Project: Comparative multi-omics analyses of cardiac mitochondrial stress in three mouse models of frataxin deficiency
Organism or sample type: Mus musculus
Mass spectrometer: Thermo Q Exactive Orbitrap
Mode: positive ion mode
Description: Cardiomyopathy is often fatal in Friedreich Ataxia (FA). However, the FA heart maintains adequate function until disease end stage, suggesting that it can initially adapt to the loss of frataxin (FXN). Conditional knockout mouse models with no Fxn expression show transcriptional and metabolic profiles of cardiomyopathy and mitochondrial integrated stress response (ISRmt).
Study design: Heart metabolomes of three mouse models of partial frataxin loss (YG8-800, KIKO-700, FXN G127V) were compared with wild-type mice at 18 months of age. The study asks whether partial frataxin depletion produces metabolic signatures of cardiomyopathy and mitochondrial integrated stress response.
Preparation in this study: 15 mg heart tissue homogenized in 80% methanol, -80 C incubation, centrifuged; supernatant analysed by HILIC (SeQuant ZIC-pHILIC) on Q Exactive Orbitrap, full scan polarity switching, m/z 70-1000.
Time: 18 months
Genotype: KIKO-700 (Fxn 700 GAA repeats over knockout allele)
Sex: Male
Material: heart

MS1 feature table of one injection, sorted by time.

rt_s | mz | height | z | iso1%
195 | 272.186 | 3.2e4 | - | -
195 | 208.155 | 2.9e4 | - | -
197 | 256.176 | 3.5e4 | - | -
197 | 416.374 | 3.2e4 | - | -
198 | 360.034 | 6.6e4 | - | -
198 | 83.063 | 2.9e4 | - | -
199 | 124.052 | 1.7e5 | - | -
199 | 262.192 | 4.9e4 | - | -
199 | 206.191 | 4.8e4 | - | -
199 | 140.144 | 2.5e4 | - | -
201 | 123.051 | 2.1e5 | - | -
201 | 123.059 | 1.9e5 | - | -
201 | 382.016 | 3.8e4 | - | -
201 | 217.108 | 3.4e4 | - | -
201 | 150.066 | 3.1e4 | - | -
203 | 260.172 | 2.6e4 | - | -
203 | 156.113 | 2.6e4 | - | -
203 | 190.020 | 2.5e4 | - | -
205 | 146.074 | 3.9e4 | - | -
205 | 151.050 | 2.7e4 | - | -
206 | 198.011 | 6.0e4 | - | -
206 | 172.119 | 5.3e4 | - | -
206 | 152.022 | 4.6e4 | - | -
206 | 114.071 | 4.2e4 | - | -
206 | 123.063 | 4.1e4 | - | -
206 | 250.217 | 3.3e4 | - | -
206 | 163.087 | 2.9e4 | - | -
206 | 87.092 | 2.7e4 | - | -
206 | 760.221 | 2.6e4 | - | -
206 | 127.123 | 2.5e4 | - | -
207 | 123.060 | 2.2e5 | - | -
207 | 393.298 | 6.7e4 | 1 | 28
207 | 146.060 | 5.5e4 | - | -
209 | 268.999 | 2.0e5 | - | -
209 | 164.082 | 1.8e5 | - | -
209 | 172.206 | 1.3e5 | 1 | 13
209 | 119.061 | 1.1e5 | - | -
209 | 211.119 | 5.7e4 | - | -
209 | 351.002 | 5.3e4 | - | -
209 | 433.005 | 4.5e4 | - | -
209 | 153.102 | 2.7e4 | - | -
209 | 130.123 | 2.6e4 | - | -
209 | 112.087 | 2.5e4 | - | -
210 | 168.102 | 5.3e4 | - | -
210 | 161.071 | 3.7e4 | - | -
210 | 215.126 | 3.5e4 | - | -
210 | 123.069 | 2.9e4 | - | -
210 | 123.041 | 2.8e4 | - | -
210 | 316.212 | 2.7e4 | - | -
210 | 263.055 | 2.6e4 | - | -
210 | 260.200 | 2.5e4 | - | -
211 | 146.077 | 5.7e4 | - | -
211 | 282.168 | 2.7e4 | - | -
212 | 550.629 | 4.3e4 | 1 | 50
212 | 150.078 | 3.8e4 | - | -
214 | 123.051 | 2.1e5 | - | -
214 | 125.060 | 6.9e4 | - | -
214 | 125.062 | 5.9e4 | - | -
214 | 79.041 | 3.9e4 | - | -
214 | 220.170 | 3.1e4 | - | -
214 | 217.107 | 2.5e4 | - | -
215 | 177.066 | 6.3e4 | - | -
215 | 177.095 | 3.6e4 | - | -
216 | 153.066 | 3.1e5 | 1 | 9
216 | 172.040 | 1.5e5 | - | -
216 | 114.069 | 8.8e4 | - | -
219 | 202.180 | 1.2e5 | 1 | 15
219 | 328.223 | 3.8e4 | - | -
219 | 154.086 | 3.6e4 | - | -
219 | 323.038 | 2.6e4 | - | -
220 | 150.059 | 1.3e5 | - | -
222 | 114.062 | 3.9e4 | - | -
222 | 159.100 | 3.9e4 | - | -
222 | 175.048 | 3.9e4 | - | -
222 | 147.079 | 2.8e4 | - | -
223 | 192.175 | 9.4e4 | - | -
223 | 202.970 | 3.0e4 | - | -
224 | 222.097 | 8.6e4 | - | -
224 | 114.070 | 4.5e4 | - | -
228 | 167.093 | 1.2e5 | - | -
228 | 402.234 | 6.6e4 | - | -
228 | 133.076 | 3.4e4 | - | -
230 | 154.098 | 5.3e4 | - | -
231 | 208.118 | 7.1e4 | - | -
231 | 220.064 | 3.2e4 | - | -
231 | 192.123 | 2.7e4 | - | -
232 | 148.097 | 1.5e5 | - | -
232 | 124.052 | 2.9e4 | - | -
234 | 222.116 | 7.2e4 | - | -
235 | 150.092 | 2.0e5 | - | -
236 | 220.133 | 1.3e5 | - | -
236 | 126.128 | 6.1e4 | - | -
236 | 141.102 | 5.2e4 | - | -
236 | 515.008 | 2.7e4 | - | -
238 | 231.095 | 2.9e4 | - | -
242 | 250.094 | 2.8e5 | 1 | 12
242 | 304.212 | 2.4e5 | - | -
242 | 178.159 | 8.2e4 | - | -
242 | 193.109 | 7.8e4 | - | -
242 | 165.926 | 5.4e4 | - | -
242 | 259.129 | 3.4e4 | - | -
242 | 102.034 | 2.5e4 | - | -
243 | 114.062 | 3.9e4 | - | -
246 | 323.145 | 4.7e4 | - | -
247 | 186.996 | 1.7e5 | - | -
247 | 164.092 | 8.1e4 | - | -
248 | 258.170 | 7.5e4 | - | -
248 | 284.973 | 4.3e4 | - | -
250 | 222.185 | 1.6e5 | 1 | 14
250 | 266.212 | 4.6e4 | - | -
250 | 118.123 | 4.5e4 | - | -
251 | 281.971 | 4.4e4 | - | -
251 | 192.138 | 2.8e4 | - | -
252 | 307.150 | 4.0e4 | - | -
252 | 251.060 | 2.9e4 | - | -
255 | 188.092 | 7.4e4 | - | -
255 | 271.166 | 3.0e4 | - | -
255 | 142.061 | 2.6e4 | - | -
256 | 177.095 | 1.3e5 | - | -
258 | 206.103 | 4.5e4 | - | -
259 | 305.215 | 4.5e4 | - | -
259 | 214.943 | 2.5e4 | - | -
262 | 363.163 | 2.8e4 | - | -
263 | 104.992 | 2.8e5 | - | -
263 | 146.019 | 1.3e5 | - | -
263 | 74.071 | 4.4e4 | - | -
263 | 184.003 | 3.1e4 | - | -
265 | 358.207 | 1.1e5 | - | -
265 | 208.170 | 9.2e4 | - | -
265 | 122.547 | 6.8e4 | - | -
265 | 188.144 | 6.0e4 | - | -
265 | 230.154 | 4.1e4 | - | -
265 | 215.125 | 2.6e4 | - | -
266 | 159.085 | 6.3e4 | - | -
266 | 254.118 | 5.6e4 | 1 | 24
267 | 174.149 | 6.7e4 | - | -
267 | 214.159 | 2.7e4 | - | -
269 | 96.056 | 2.6e4 | - | -
270 | 250.009 | 3.4e4 | - | -
271 | 164.144 | 2.0e5 | - | -
271 | 146.980 | 1.1e5 | - | -
271 | 208.118 | 1.0e5 | - | -
273 | 144.982 | 2.3e5 | - | -
274 | 252.109 | 1.5e5 | 1 | 12
274 | 168.066 | 8.2e4 | - | -
274 | 161.092 | 7.7e4 | - | -
274 | 121.051 | 4.3e4 | - | -
275 | 232.118 | 8.7e4 | - | -
275 | 142.086 | 7.2e4 | - | -
275 | 183.074 | 6.8e4 | - | -
275 | 219.145 | 5.4e4 | - | -
275 | 164.136 | 3.1e4 | - | -
275 | 268.152 | 2.9e4 | - | -
277 | 200.140 | 2.8e4 | - | -
281 | 234.041 | 6.6e4 | - | -
281 | 152.038 | 6.2e4 | - | -
281 | 256.023 | 4.6e4 | - | -
282 | 153.090 | 3.2e4 | - | -
282 | 192.069 | 2.9e4 | - | -
283 | 248.164 | 3.7e4 | - | -
286 | 162.059 | 3.8e4 | - | -
286 | 300.121 | 3.6e4 | - | -
287 | 116.071 | 3.3e5 | - | -
287 | 194.118 | 1.9e5 | - | -
287 | 206.118 | 1.0e5 | - | -
287 | 225.030 | 9.8e4 | - | -
287 | 162.076 | 7.3e4 | - | -
287 | 328.212 | 6.1e4 | - | -
287 | 204.995 | 2.7e4 | - | -
287 | 685.204 | 2.6e4 | - | -
288 | 178.123 | 1.1e5 | - | -
288 | 118.123 | 7.8e4 | - | -
288 | 252.196 | 4.0e4 | - | -
288 | 117.114 | 3.0e4 | - | -
288 | 236.113 | 2.7e4 | - | -
290 | 164.092 | 6.9e4 | - | -
290 | 199.080 | 4.1e4 | - | -
290 | 210.112 | 3.9e4 | - | -
290 | 209.052 | 3.6e4 | - | -
291 | 346.223 | 2.5e4 | - | -
292 | 266.139 | 9.9e4 | 1 | 17
292 | 341.174 | 4.4e4 | - | -
292 | 214.180 | 2.7e4 | - | -
294 | 280.176 | 3.0e5 | 1 | 13
294 | 273.073 | 4.9e4 | - | -
294 | 293.171 | 4.7e4 | - | -
295 | 279.082 | 3.7e4 | - | -
296 | 173.081 | 3.5e5 | 1 | 10
296 | 155.070 | 7.9e4 | - | -
298 | 342.212 | 4.2e4 | - | -
299 | 150.128 | 2.0e5 | - | -
299 | 314.181 | 1.7e5 | 1 | 14
299 | 268.998 | 1.3e5 | - | -
299 | 253.158 | 1.0e5 | - | -
299 | 174.185 | 9.8e4 | - | -
299 | 194.154 | 8.2e4 | - | -
299 | 298.155 | 7.6e4 | - | -
299 | 297.154 | 6.3e4 | - | -
299 | 347.095 | 4.7e4 | - | -
299 | 199.144 | 4.4e4 | - | -
299 | 262.084 | 3.9e4 | - | -
299 | 328.100 | 3.3e4 | - | -
299 | 114.063 | 3.3e4 | - | -
299 | 250.180 | 3.1e4 | - | -
299 | 212.139 | 2.5e4 | - | -
300 | 186.128 | 1.4e5 | 1 | 19
300 | 290.196 | 7.3e4 | - | -
300 | 319.136 | 7.1e4 | - | -
300 | 441.170 | 2.7e4 | - | -
300 | 128.018 | 2.7e4 | - | -
300 | 259.191 | 2.5e4 | - | -
302 | 271.109 | 2.9e5 | 1 | 11
302 | 415.193 | 2.9e5 | 1 | 16
302 | 437.175 | 1.9e5 | 1 | 16
302 | 246.056 | 1.2e5 | - | -
302 | 245.113 | 9.2e4 | - | -
302 | 139.018 | 8.8e4 | - | -
302 | 268.038 | 5.7e4 | - | -
302 | 459.157 | 4.8e4 | - | -
302 | 644.268 | 3.9e4 | - | -
302 | 364.077 | 3.8e4 | - | -
302 | 419.188 | 3.0e4 | - | -
302 | 310.023 | 2.8e4 | - | -
302 | 203.110 | 2.6e4 | - | -
303 | 167.049 | 2.5e5 | - | -
303 | 222.005 | 1.4e5 | - | -
303 | 266.153 | 1.2e5 | - | -
303 | 209.100 | 1.0e5 | - | -
303 | 315.060 | 9.0e4 | - | -
303 | 187.108 | 6.8e4 | - | -
303 | 122.547 | 6.7e4 | - | -
303 | 331.117 | 3.9e4 | - | -
303 | 83.085 | 3.3e4 | - | -
303 | 242.108 | 2.9e4 | - | -
303 | 611.184 | 2.6e4 | - | -
303 | 151.131 | 2.5e4 | - | -
304 | 293.090 | 1.3e5 | - | -
304 | 337.042 | 6.1e4 | - | -
304 | 206.028 | 5.8e4 | - | -
304 | 166.108 | 4.2e4 | - | -
304 | 164.067 | 4.0e4 | - | -
304 | 495.134 | 3.0e4 | - | -
304 | 373.018 | 2.6e4 | - | -
305 | 220.137 | 8.7e4 | - | -
305 | 199.001 | 5.0e4 | - | -
305 | 247.004 | 3.9e4 | - | -
305 | 192.087 | 3.4e4 | - | -
305 | 610.185 | 3.4e4 | - | -
305 | 172.116 | 2.8e4 | - | -
307 | 224.088 | 4.0e4 | - | -
307 | 207.081 | 3.2e4 | - | -
307 | 109.076 | 3.2e4 | - | -
307 | 192.945 | 2.6e4 | - | -
308 | 172.094 | 1.1e5 | - | -
308 | 152.022 | 4.2e4 | - | -
308 | 74.071 | 3.0e4 | - | -
308 | 162.112 | 2.7e4 | - | -
308 | 188.107 | 2.5e4 | - | -
309 | 238.180 | 1.6e5 | - | -
309 | 180.045 | 7.8e4 | - | -
309 | 123.092 | 4.2e4 | - | -
309 | 226.048 | 4.1e4 | - | -
309 | 248.128 | 3.6e4 | - | -
310 | 102.034 | 6.8e4 | - | -
310 | 310.114 | 5.5e4 | - | -
310 | 144.138 | 5.0e4 | - | -
310 | 394.095 | 3.7e4 | - | -
312 | 85.028 | 1.1e5 | - | -
312 | 353.069 | 5.6e4 | - | -
312 | 71.049 | 4.1e4 | - | -
313 | 119.035 | 1.0e5 | - | -
313 | 144.102 | 9.9e4 | - | -
313 | 332.095 | 8.9e4 | - | -
313 | 758.222 | 5.8e4 | - | -
313 | 399.986 | 5.2e4 | - | -
313 | 408.053 | 4.0e4 | - | -
314 | 427.005 | 1.1e5 | - | -
314 | 405.037 | 4.4e4 | - | -
314 | 140.070 | 4.0e4 | - | -
315 | 233.152 | 2.1e5 | - | -
316 | 268.145 | 9.0e4 | - | -
316 | 413.103 | 7.4e4 | - | -
316 | 208.118 | 7.4e4 | - | -
316 | 120.066 | 7.3e4 | - | -
316 | 454.024 | 7.2e4 | - | -
316 | 269.175 | 7.2e4 | - | -
316 | 268.161 | 6.9e4 | - | -
316 | 367.076 | 6.7e4 | - | -
318 | 268.132 | 2.5e5 | - | -
318 | 176.092 | 6.7e4 | - | -
318 | 80.049 | 6.0e4 | - | -
318 | 172.112 | 5.9e4 | - | -
318 | 610.127 | 5.8e4 | - | -
318 | 411.077 | 2.9e4 | - | -
319 | 119.035 | 1.8e5 | - | -
319 | 232.170 | 1.6e5 | - | -
319 | 268.072 | 1.4e5 | - | -
319 | 268.220 | 1.1e5 | - | -
319 | 267.991 | 8.6e4 | - | -
319 | 140.082 | 6.7e4 | - | -
319 | 579.153 | 5.2e4 | - | -
319 | 170.097 | 2.6e4 | - | -
320 | 164.092 | 3.0e5 | - | -
320 | 136.056 | 1.6e5 | - | -
320 | 480.195 | 8.8e4 | - | -
320 | 137.071 | 7.0e4 | - | -
320 | 216.138 | 6.4e4 | - | -
320 | 190.107 | 6.0e4 | - | -
320 | 71.012 | 3.9e4 | - | -
320 | 142.948 | 3.5e4 | - | -
320 | 655.137 | 2.9e4 | - | -
321 | 104.107 | 3.3e5 | - | -
321 | 134.118 | 2.1e5 | - | -
321 | 136.055 | 1.1e5 | - | -
321 | 611.122 | 9.9e4 | - | -
321 | 85.028 | 8.1e4 | - | -
321 | 133.049 | 7.0e4 | - | -
321 | 134.081 | 6.6e4 | - | -
321 | 122.547 | 6.0e4 | - | -
321 | 73.027 | 3.1e4 | - | -
322 | 309.131 | 1.5e5 | - | -
322 | 331.112 | 8.1e4 | - | -
322 | 408.102 | 7.4e4 | - | -
322 | 369.046 | 6.2e4 | - | -
322 | 117.066 | 5.9e4 | - | -
322 | 164.107 | 5.5e4 | - | -
322 | 111.092 | 5.4e4 | - | -
322 | 330.203 | 3.1e4 | - | -
324 | 609.125 | 2.8e5 | - | -
324 | 160.062 | 2.5e5 | - | -
324 | 636.143 | 2.3e5 | 1 | 27
324 | 557.168 | 2.1e5 | 1 | 45
324 | 573.148 | 1.9e5 | - | -
324 | 617.191 | 1.5e5 | 1 | 48
324 | 178.072 | 1.1e5 | - | -
324 | 73.028 | 1.0e5 | - | -
325 | 177.088 | 3.6e5 | - | -
325 | 366.072 | 2.5e5 | - | -
325 | 410.073 | 2.2e5 | - | -
325 | 119.035 | 2.0e5 | - | -
325 | 136.056 | 1.7e5 | - | -
325 | 215.223 | 1.0e5 | - | -
325 | 119.090 | 1.0e5 | - | -
325 | 137.071 | 9.2e4 | - | -
325 | 84.057 | 8.5e4 | - | -
325 | 714.443 | 6.2e4 | - | -
325 | 273.167 | 5.0e4 | - | -
325 | 172.133 | 2.5e4 | - | -
326 | 180.102 | 1.8e5 | - | -
326 | 231.142 | 1.5e5 | - | -
326 | 250.052 | 8.5e4 | - | -
326 | 323.121 | 7.9e4 | - | -
326 | 388.054 | 6.6e4 | - | -
326 | 269.172 | 6.4e4 | - | -
326 | 103.087 | 6.1e4 | - | -
326 | 116.143 | 6.1e4 | - | -
327 | 268.128 | 2.6e5 | - | -
327 | 268.076 | 1.8e5 | - | -
327 | 136.067 | 1.5e5 | - | -
327 | 194.085 | 7.1e4 | - | -
327 | 275.104 | 5.6e4 | - | -
328 | 372.076 | 2.2e5 | 1 | 23
328 | 268.068 | 1.4e5 | - | -
328 | 136.022 | 6.7e4 | - | -
328 | 201.088 | 6.3e4 | - | -
328 | 203.223 | 5.9e4 | - | -
328 | 256.022 | 5.4e4 | - | -
328 | 136.075 | 4.6e4 | - | -
328 | 145.134 | 4.3e4 | - | -
328 | 192.138 | 4.1e4 | - | -
328 | 353.069 | 3.5e4 | - | -
328 | 184.112 | 2.8e4 | - | -
330 | 107.967 | 2.0e5 | - | -
330 | 146.165 | 1.6e5 | - | -
330 | 301.137 | 8.0e4 | - | -
330 | 188.092 | 7.5e4 | - | -
330 | 158.165 | 5.8e4 | - | -
330 | 72.081 | 5.5e4 | - | -
330 | 141.113 | 5.2e4 | - | -
330 | 182.191 | 4.7e4 | - | -
330 | 408.053 | 3.9e4 | - | -
330 | 172.116 | 3.3e4 | - | -
331 | 279.094 | 1.8e5 | - | -
331 | 424.031 | 1.0e5 | - | -
331 | 280.091 | 9.1e4 | - | -
331 | 451.050 | 7.5e4 | - | -
331 | 80.948 | 7.1e4 | - | -
331 | 200.144 | 5.2e4 | - | -
331 | 73.028 | 4.5e4 | - | -
331 | 405.036 | 4.5e4 | - | -
331 | 196.994 | 4.4e4 | - | -
331 | 160.097 | 4.1e4 | - | -
331 | 429.002 | 4.0e4 | - | -
331 | 144.138 | 3.8e4 | - | -
331 | 216.067 | 3.6e4 | - | -
331 | 375.051 | 3.5e4 | - | -
331 | 123.941 | 3.2e4 | - | -
331 | 140.071 | 2.9e4 | - | -
332 | 206.102 | 1.2e5 | - | -
332 | 448.075 | 1.1e5 | - | -
